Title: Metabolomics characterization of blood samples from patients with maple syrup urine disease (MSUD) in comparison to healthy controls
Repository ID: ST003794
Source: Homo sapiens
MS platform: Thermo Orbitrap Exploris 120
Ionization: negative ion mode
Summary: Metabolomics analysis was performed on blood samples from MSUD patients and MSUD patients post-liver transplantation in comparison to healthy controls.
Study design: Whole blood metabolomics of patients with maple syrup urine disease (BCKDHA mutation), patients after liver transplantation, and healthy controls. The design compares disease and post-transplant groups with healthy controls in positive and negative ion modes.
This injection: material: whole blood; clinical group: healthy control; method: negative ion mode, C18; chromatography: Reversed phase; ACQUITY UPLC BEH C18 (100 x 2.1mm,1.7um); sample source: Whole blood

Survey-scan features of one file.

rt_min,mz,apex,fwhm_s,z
1.54,145.963,2.7e6,1,1
1.55,100.934,8.9e5,2,-
1.55,159.939,2.2e6,4,-
1.57,145.963,2.8e6,4,-
1.57,267.074,1.4e6,1,1
1.57,78.919,8.1e5,4,-
1.59,158.939,1.4e6,4,1
1.59,177.968,1.2e6,9,-
1.60,159.939,2.8e6,2,1
1.61,164.072,1.2e7,2,1
1.61,191.108,9.7e5,1,1
1.61,78.919,7.9e5,3,-
1.62,100.934,2.0e6,5,-
1.62,359.125,2.2e6,1,1
1.63,178.051,8.1e5,2,1
1.64,80.917,8.1e5,1,-
1.64,203.083,6.9e6,2,1
1.64,129.056,2.5e6,3,1
1.65,172.991,5.4e6,2,-
1.65,188.986,4.0e6,2,1
1.66,80.917,8.0e5,3,-
1.67,235.974,3.6e6,4,-
1.68,172.991,1.1e7,2,1
1.68,186.056,1.2e6,2,1
1.69,212.002,1.7e6,2,1
1.69,116.929,1.6e6,6,-
1.69,161.936,1.4e6,11,-
1.70,160.936,1.2e7,15,-
1.70,159.939,3.1e6,6,1
1.70,145.087,8.5e5,2,1
1.70,80.917,8.5e5,14,-
1.71,178.051,1.2e6,2,1
1.71,171.103,1.0e6,7,1
1.72,78.919,8.3e5,1,-
1.73,203.002,1.4e6,3,1
1.73,221.118,9.1e5,2,1
1.73,177.129,8.3e5,2,1
1.73,187.007,3.4e7,2,1
1.74,100.934,4.4e6,6,1
1.74,145.963,2.8e6,6,-
1.74,460.176,2.5e6,2,1
1.74,78.919,8.3e5,5,-
1.75,168.989,1.8e6,2,1
1.75,212.979,8.5e5,3,1
1.75,208.062,1.3e6,2,1
1.75,121.030,9.7e5,2,1
1.76,100.934,5.6e6,4,-
1.77,116.929,1.5e6,4,-
1.77,158.939,1.9e6,1,-
1.78,141.017,8.9e5,11,-
1.79,160.936,1.2e7,15,-
1.79,174.951,1.3e6,8,-
1.80,158.939,2.2e6,2,-
1.80,242.176,1.4e6,2,1
1.80,130.944,5.2e6,8,-
1.81,144.045,1.3e6,2,1
1.81,313.120,1.4e6,3,1
1.81,230.869,8.8e5,3,-
1.82,203.946,1.4e6,22,-
1.82,100.934,6.2e6,2,-
1.82,204.942,2.8e6,21,-
1.84,230.869,1.2e6,2,-
1.85,367.213,9.0e5,4,-
1.86,161.936,1.2e6,11,-
1.86,78.919,7.9e5,2,-
1.87,367.158,2.6e6,2,1
1.87,174.951,1.8e6,4,-
1.87,100.934,7.3e6,2,-
1.87,159.939,2.7e6,3,-
1.88,162.056,1.1e6,2,1
1.88,130.944,6.9e6,5,-
1.90,115.921,1.2e6,3,-
1.91,78.919,8.3e5,3,-
1.91,241.072,8.1e5,3,2
1.92,161.914,8.6e5,2,-
1.92,116.929,1.3e6,12,-
1.92,201.859,1.1e6,14,-
1.93,285.207,9.3e6,2,1
1.93,230.869,2.5e6,8,-
1.93,101.934,1.1e6,10,-
1.93,351.218,9.3e5,7,1
1.93,100.934,9.4e6,4,-
1.93,145.963,2.9e6,11,-
1.93,159.118,1.6e6,1,1
1.93,80.917,9.1e5,1,-
1.94,205.123,6.5e6,2,1
1.94,174.951,2.2e6,6,-
1.94,115.921,1.4e6,4,-
1.94,192.067,1.3e6,2,1
1.94,161.134,1.2e6,2,1
1.95,248.080,5.0e6,3,2
1.95,497.167,2.6e6,3,1
1.95,131.944,1.0e6,8,-
1.95,200.859,4.5e6,14,-
1.96,80.917,8.9e5,2,-
1.96,78.919,8.1e5,4,-
1.96,239.060,1.1e6,3,1
1.96,161.914,9.7e5,3,-
1.97,130.944,8.1e6,2,-
1.98,311.223,4.3e6,5,1
